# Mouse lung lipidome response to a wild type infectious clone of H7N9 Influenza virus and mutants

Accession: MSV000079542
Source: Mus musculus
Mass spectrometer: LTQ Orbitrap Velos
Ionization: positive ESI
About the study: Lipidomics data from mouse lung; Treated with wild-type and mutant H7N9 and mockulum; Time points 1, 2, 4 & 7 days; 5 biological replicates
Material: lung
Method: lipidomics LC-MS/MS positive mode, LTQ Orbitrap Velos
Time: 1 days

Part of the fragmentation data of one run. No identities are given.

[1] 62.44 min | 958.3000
239.0818	47
901.5804	54
902.5922	34
907.5049	48
908.4375	94
909.2904	999

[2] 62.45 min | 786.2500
184.0298	999
429.1028	46
503.1025	77
601.6721	45
602.5645	74
644.6190	165
645.6779	84
667.1079	35
725.6063	68
726.5941	577
727.6805	158
767.7292	108
768.9365	77

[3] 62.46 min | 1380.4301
476.1281	409
801.5854	999
1322.0836	913
1335.7715	450
1350.0999	480

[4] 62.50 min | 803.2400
183.9847	999
184.9406	77
371.1826	44
372.1543	46
414.2005	42
661.6875	128
662.6581	79
678.7566	41
679.7150	61
743.7816	76
744.5735	78
759.5592	479
760.5918	241
784.7517	74
785.6708	53

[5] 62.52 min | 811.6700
183.9771	173
627.5887	47
628.5901	41
670.6316	54
750.8219	87
751.6614	999
752.5878	634
793.6880	43

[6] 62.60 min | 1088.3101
267.0266	181
281.1424	269
282.0907	259
283.0435	138
341.0676	160
342.0829	142
343.0820	252
355.1417	341
356.1019	370
357.0719	390
358.1245	151
371.1623	472
373.1769	328
429.2589	174
431.0721	145
433.2299	133
446.2325	236
447.1529	318
448.3195	257
700.9838	156
725.7736	146
750.7090	135
1028.0338	281
1039.2606	622
1044.7128	169
1052.8322	230
1057.9863	275
1070.0962	999

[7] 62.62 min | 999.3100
325.0594	260
341.0064	385
342.1513	239
344.1308	264
355.2102	496
356.2279	351
357.1871	370
371.1642	981
372.2000	329
373.2352	379
374.1817	251
417.4310	274
429.1708	258
430.0969	444
431.3240	263
432.2282	231
445.0682	421
446.1674	541
447.2476	538
448.3520	298
711.8126	218
816.7654	196
835.9912	409
836.8469	573
837.8134	804
937.0370	357
980.9576	951
981.9608	999

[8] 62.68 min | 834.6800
446.4479	38
649.6546	34
652.7659	45
774.6592	53
775.6674	67
776.6685	999

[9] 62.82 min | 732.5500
184.0406	999
184.7832	34
313.2762	54
341.2993	32
364.2763	693
365.2241	72
369.3731	195
392.3024	160
393.3444	57
394.3172	48
420.3510	300
591.6185	375
714.6643	215
715.6149	41

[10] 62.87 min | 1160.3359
266.9757	53
281.0392	60
282.0232	34
340.9889	132
355.0138	259
356.0486	167
429.0432	302
430.1179	208
445.0626	30
503.2010	92
504.1404	101
1112.1606	999
1125.3436	40
1126.3567	270

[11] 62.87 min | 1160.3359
266.9760	37
281.0428	179
324.9577	39
341.1161	148
355.0667	537
371.1083	81
429.1093	676
445.1046	89
503.1735	263
577.1620	64
651.2501	31
1095.2672	38
1109.8297	63
1111.1989	999
1124.6893	48
1125.3644	318

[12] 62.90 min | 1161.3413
252.0682	34
281.0316	97
282.1938	41
341.1168	167
342.1126	32
343.2794	51
355.1885	214
356.0659	190
357.1082	181
358.0895	79
429.1866	171
430.1171	169
431.1818	147
432.2247	143
446.1793	35
504.2054	95
505.2375	80
668.8143	33
728.2770	30
892.3524	33
1098.3256	67
1112.5560	52
1114.0593	999
1114.7496	41
1128.4156	310

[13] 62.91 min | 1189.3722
266.9566	111
281.0725	380
282.1391	90
283.0673	73
325.2159	113
327.0187	108
341.0926	511
342.1553	116
343.0604	164
355.0868	999
356.1101	454
357.0767	265
371.1533	201
415.1156	120
429.1024	904
430.2504	623
431.1945	337
445.1285	232
446.2326	168
447.2012	68
503.1551	337
504.2149	289
505.1872	141
579.0996	93
1113.3041	716
1126.3710	77
1127.4229	480
1172.7279	79

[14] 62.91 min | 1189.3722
266.9252	102
281.1107	318
282.1335	71
324.9891	90
326.9550	48
341.0817	212
342.1250	111
355.0346	784
356.1101	309
371.0457	88
372.0691	95
429.0715	999
430.0500	451
445.1700	199
446.1088	48
503.2307	279
504.2011	175
519.2824	44
520.3481	65
577.1421	140
578.1259	46
651.0565	44
874.1830	54
1096.3417	64
1111.3749	130
1112.3276	417
1125.7643	63
1126.4709	287

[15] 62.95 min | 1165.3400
282.0838	16
283.1946	13
341.0607	12
342.9542	25
355.0685	43
356.0436	31
357.1116	63
358.1340	30
371.1326	11
373.0400	10
429.0172	31
430.0812	47
431.1015	63
432.1479	29
433.1234	17
503.1529	13
504.1277	21
505.1471	21
506.2216	26
507.1715	17
522.3959	14
1100.0649	10
1114.4031	20
1115.4890	68
1116.3679	295
1129.3024	15
1130.2921	130
1165.3335	999

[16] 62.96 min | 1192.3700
267.0678	218
281.0411	216
282.3260	113
283.0991	231
325.0121	111
327.0875	96
343.0063	215
343.9615	107
355.0278	414
356.1514	576
356.9678	579
358.0134	176
372.3335	107
429.1295	381
430.1092	854
431.1578	955
432.1749	249
445.2319	92
446.2348	123
503.0578	122
504.0460	96
505.0598	211
506.1281	207
507.2453	111
778.6241	105
961.7207	109
1115.1366	943
1129.4688	999

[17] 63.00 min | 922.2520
207.0414	71
237.0379	999
266.9868	39
281.0531	46
311.0891	187
341.0227	88
355.0661	135
371.1102	119
385.1407	47
429.1478	104
445.1526	88
459.2189	65
503.2251	39
519.1111	58
533.2809	51
607.2242	83

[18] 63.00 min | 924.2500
107.9775	39
111.8881	44
118.9228	35
138.0656	42
167.0467	41
188.1350	56
223.0658	62
237.0788	999
238.0793	201
239.0753	204
253.2749	44
256.0755	41
269.0794	44
320.9055	39
540.1835	45
724.4827	44
825.8099	44
905.9759	41

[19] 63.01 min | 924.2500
207.0535	80
237.0569	999
238.0840	314
239.1219	292
281.1706	59
311.1451	159
312.2685	48
313.1699	56
341.1271	47
342.0798	60
355.2133	123
371.1101	110
372.1447	65
373.1791	86
385.2666	50
387.2054	54
429.1906	86
430.2135	45
431.1678	82
445.2496	59
446.1713	43
447.2776	43
521.1598	53
533.2033	68
534.3069	75
607.2722	51
609.2675	43
892.4021	51

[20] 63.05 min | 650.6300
594.3470	52
605.5596	41
632.6448	999
633.6829	58

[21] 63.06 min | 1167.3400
216.0701	410
840.1151	454
998.3304	392
1035.8738	417
1151.2913	999
1152.2609	819

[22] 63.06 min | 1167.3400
1117.5778	447
1118.4489	999
1132.2825	510

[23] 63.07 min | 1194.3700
250.9601	141
282.0707	152
325.9239	232
342.0719	208
343.1272	197
344.0536	182
355.0844	481
356.0205	276
357.0887	603
358.1032	258
359.0393	151
372.2548	126
373.2042	185
429.2401	320
430.1040	219
431.2029	677
432.1863	398
433.2035	659
505.2162	135
506.2917	316
580.1950	138
1099.3469	119
1116.4031	266
1117.3048	999
1118.8262	140
1131.3621	329
1176.1019	131
1177.0731	115

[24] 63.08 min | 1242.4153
569.4214	211
658.4059	219
664.5337	214
822.7235	346
847.2858	272
927.6146	185
974.8617	248
1024.3092	250
1040.1858	181
1072.9866	291
1085.9570	273
1099.7812	170
1105.6422	282
1134.2091	182
1148.1414	262
1159.5997	197
1166.7457	250
1169.1279	222
1180.3722	310
1180.9745	419
1182.0614	999
1182.9717	351
1198.0028	180
1205.8949	247
1207.6350	306
1212.3826	279
1224.1494	618
1225.0717	781

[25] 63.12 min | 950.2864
521.4414	154
522.4398	176
577.2983	187
578.2923	184
593.2837	193
655.6864	206
670.5500	141
701.7213	179
757.5330	174
766.7047	147
777.7776	193
804.4806	174
809.7101	213
810.6333	595
839.5150	146
856.2799	300
863.4730	155
864.7244	160
873.3240	326
890.7195	213
891.7957	163
904.9574	554
906.2524	314
913.7639	195
918.1785	412
931.9017	882
932.8142	999
941.6917	250

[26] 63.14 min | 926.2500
207.0997	97
237.0281	999
238.0533	578
239.0168	627
240.0054	132
241.0872	133
282.1053	50
283.0312	50
311.1084	118
313.1156	109
314.0580	81
343.0007	77
371.0650	66
373.1240	123
387.1625	74
431.1599	88
432.1542	130
433.1906	63
446.2577	62
447.1051	54
462.0927	63
535.2941	54
611.3582	54
807.6261	59
866.7056	314
894.3923	57
907.9808	124
908.9387	68

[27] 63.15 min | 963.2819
430.5122	131
564.0085	181
635.7301	160
712.1909	112
725.8330	107
728.4750	121
757.6573	182
781.8346	163
800.8154	133
811.7339	146
839.8129	152
843.6617	127
849.7622	154
860.7344	148
878.7828	186
879.7972	156
880.8662	118
881.8960	201
900.0028	249
900.7845	124
903.0220	277
903.8702	366
904.6372	155
918.1156	211
927.9058	140
944.9255	745
945.8802	999
946.8561	126

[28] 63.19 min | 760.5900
184.0057	999
280.9879	86
282.0026	32
282.9804	48
364.2411	40
365.2226	57
368.3060	31
392.2808	84
393.2817	112
394.2841	60
421.2925	51
422.3282	31
429.1455	36
431.0594	44
503.0341	45
504.1786	42
505.1026	101
619.6112	617
742.6589	101

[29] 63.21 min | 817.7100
183.9987	999
185.0205	234
186.0273	68
758.7107	42
798.7103	64
799.7510	134

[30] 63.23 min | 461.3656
99.1207	306
113.1396	53
141.0522	604
148.9570	88
155.0771	576
289.0635	999
303.0591	852
307.1125	361
321.1612	293
443.2812	220

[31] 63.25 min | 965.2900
389.3815	150
551.6404	153
566.3004	111
575.5093	122
578.3325	85
580.2574	99
639.2845	109
669.5057	87
685.7510	84
709.5192	102
783.0603	120
783.7155	111
803.7830	344
819.9924	132
825.8984	110
855.0162	93
865.8149	86
905.3595	242
905.9607	219
906.6666	250
907.7844	176
908.8796	111
920.9431	90
929.9268	161
933.7882	84
935.7250	111
946.8431	591
947.9894	999

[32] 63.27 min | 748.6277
183.9844	999
364.2080	212
385.2342	65
607.5830	100
730.5094	61
748.6267	50

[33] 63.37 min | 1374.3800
166.9215	283
182.7921	282
188.1393	223
190.0384	256
219.9049	249
233.8504	274
240.8004	312
290.0034	233
411.9218	332
422.2464	227
456.9633	265
483.2465	244
495.2356	274
561.6960	259
593.5273	297
608.2846	267
1078.2437	238
1136.4095	259
1155.9534	362
1182.8807	263
1204.1420	290
1244.4011	492
1263.0375	346
1263.3269	999
1297.9207	913

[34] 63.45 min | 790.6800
184.0136	999
185.0169	179
186.0378	41
605.6133	153
649.6282	63
747.5529	42
772.8342	91
790.6781	35

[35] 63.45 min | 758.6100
184.0325	180
281.0920	172
339.3345	84
340.9776	37
364.2759	474
367.3446	291
369.3670	43
390.3119	190
392.3079	999
392.9296	65
395.3901	190
420.3615	491
429.0988	104
446.3294	37
503.1450	168
617.6567	124
699.6062	74
740.6473	350

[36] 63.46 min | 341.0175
73.0906	55
95.0224	51
109.1412	56
151.1507	48
179.1299	31
183.1360	34
197.1663	62
209.2253	46
233.1850	37
243.1600	45
249.2572	34
253.2293	70
265.3104	36
267.2908	42
281.1853	211
283.2414	40
284.3008	77
285.2384	93
295.2268	112
296.2344	58
299.2946	126
304.1890	50
305.2874	107
322.2695	163
323.1813	425
324.2512	166
325.0359	999
326.0141	481

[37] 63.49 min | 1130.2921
149.0452	127
162.0885	44
205.1967	47
209.9417	59
221.0804	59
223.0643	125
225.0413	107
267.0013	83
268.9785	55
281.0511	278
285.0101	480
299.0623	362
337.7862	54
341.0186	285
355.0693	999
359.0279	472
371.1015	55
429.0899	76
481.7782	63
559.9042	63
562.4008	63
631.5281	55
722.6908	62
1024.7018	62
1130.2760	67

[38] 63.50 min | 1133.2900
250.9769	206
266.9607	230
268.0070	199
280.9542	303
282.0339	210
283.0134	220
340.9765	518
342.0519	440
343.0651	221
355.0355	899
356.0359	782
357.0066	598
358.1262	180
371.0386	999
372.0696	769
373.0261	423
374.0398	197
429.0612	477
430.0289	410
431.1321	448
432.0707	171
445.1025	612
446.0828	704
447.1177	659
448.1181	222
504.1965	174
519.1744	177
1115.3085	174

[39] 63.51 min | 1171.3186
394.1700	383
738.6172	280
744.5055	245
751.6874	287
779.7843	271
809.8108	283
812.3716	258
834.8456	241
838.9094	357
870.6078	247
889.7385	390
920.6124	341
954.5955	319
1019.8850	365
1036.1906	516
1037.7034	743
1041.9250	321
1066.3651	289
1070.1707	342
1086.8564	283
1095.9906	248
1112.0454	999
1114.8623	306
1130.5670	505
1136.0100	390
1137.8386	621
1154.0959	659
1154.9620	664

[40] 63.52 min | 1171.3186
532.3434	181
559.2829	251
600.3730	180
755.7471	274
762.8704	253
770.9799	329
835.7572	510
836.8162	261
837.8208	273
853.6300	195
856.6399	184
898.0073	450
950.2855	187
953.9904	190
971.8615	220
973.9634	280
1029.9865	276
1044.5045	181
1048.0494	213
1052.9215	263
1109.8280	183
1111.2960	272
1113.3615	200
1122.7922	196
1126.1830	216
1135.0131	297
1153.2148	999
1154.0255	409

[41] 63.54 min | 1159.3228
281.0667	213
340.9890	294
341.9928	447
354.9773	999
356.1357	880
371.0745	890
429.1045	585
430.1400	584
445.1546	815
446.2357	863
520.0760	567
557.4164	164
717.0239	160
829.4224	206
835.9086	234
836.8860	155
837.6523	275
875.9346	162
942.1365	156
996.8495	195
997.7528	209
1044.2886	148
1069.6420	184
1124.9453	158
1127.0913	150
1140.3038	277
1141.4316	466
1142.2983	167

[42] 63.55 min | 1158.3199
251.0487	78
267.1249	136
281.1356	287
341.0500	275
355.1590	569
371.1459	999
429.1653	441
445.1862	564
503.1989	114
527.3282	77
534.4277	69
710.7302	71
731.5216	73
787.4121	71
803.1639	72
810.7723	63
833.3574	76
882.9718	69
906.6444	65
907.7441	216
937.9220	119
996.7166	70
1018.9701	75
1052.9674	70
1094.9093	112
1099.0103	61
1125.8495	73
1140.1713	319

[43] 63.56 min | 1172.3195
250.9937	711
281.0094	340
327.9397	491
340.9507	522
369.2159	365
371.0886	354
492.8165	582
503.1967	555
513.4548	442
547.2736	670
637.2740	460
669.1157	381
746.5487	463
846.9193	679
848.6471	557
858.7181	575
886.8048	340
930.6505	351
936.2371	386
991.7240	999
1059.0731	714
1068.8882	612
1086.2471	358
1092.3096	958
1114.0502	698
1116.7373	733
1155.6417	338
1156.5891	464

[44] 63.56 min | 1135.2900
250.9975	33
269.0063	39
280.9789	31
283.0575	45
341.0537	43
342.0038	48
343.0127	64
344.1330	37
355.0463	81
356.0569	73
357.0494	134
358.0775	75
371.1927	84
372.1727	116
373.0922	117
374.0774	65
375.1445	29
429.1592	50
430.1714	52
431.1274	63
432.1168	52
445.1977	78
446.2010	71
447.1346	100
448.0647	82
506.1533	28
521.2038	40
1135.2866	999

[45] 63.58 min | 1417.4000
610.1317	66
642.5388	219
1006.7052	245
1115.1591	98
1248.4286	322
1356.3268	396
1357.0884	290
1399.2627	921
1401.2766	999

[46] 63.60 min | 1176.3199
253.8436	211
371.0711	253
439.3477	186
503.1921	388
549.6578	451
668.8770	175
673.7987	210
690.2896	191
725.8776	236
820.7571	178
835.8854	212
862.9082	296
863.7031	268
899.9442	192
901.8131	250
924.6520	158
976.9237	229
1091.7401	257
1097.2360	260
1099.2578	317
1101.6738	175
1113.4000	516
1116.5233	237
1141.2340	999
1143.1982	244
1145.0625	186
1157.9587	696
1160.9113	162

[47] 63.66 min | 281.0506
109.0568	44
137.0709	74
151.0714	37
153.0642	47
165.1705	32
179.1835	63
181.0243	36
193.1107	42
207.1330	113
221.1749	236
223.0878	83
225.1728	44
235.1939	95
238.1289	49
245.1869	214
246.2919	34
263.1528	999
264.2262	152

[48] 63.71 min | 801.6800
184.0237	999
184.9081	47
545.5309	46
578.6558	35
660.6737	196
783.7517	233

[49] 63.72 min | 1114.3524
341.0596	655
355.0811	379
371.2213	162
429.0619	658
430.1565	132
445.2061	267
480.3331	141
503.2186	295
506.4429	176
510.2722	132
690.6060	148
710.9583	130
796.5409	152
812.8901	143
821.6934	285
835.7745	335
837.8408	129
841.8112	184
963.2324	322
1007.9939	162
1015.7291	160
1037.2637	588
1052.7985	228
1054.0375	530
1055.4993	326
1056.2247	139
1096.0116	999
1097.0305	862

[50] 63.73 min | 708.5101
184.0733	127
383.1406	34
439.2027	239
495.2657	999
551.3276	379
607.3900	74

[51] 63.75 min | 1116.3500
341.0757	400
355.1919	791
371.1509	963
373.0256	305
429.0828	473
445.1013	307
446.0334	400
489.1804	619
503.1256	498
505.1133	442
561.2582	278
653.3420	289
727.3420	496
800.9662	401
809.7375	452
836.7992	464
837.8329	799
883.7281	294
1036.6802	307
1039.2911	444
1052.9579	469
1055.9061	414
1057.7706	294
1067.2614	924
1071.0909	312
1080.8318	280
1097.9731	764
1099.0203	999
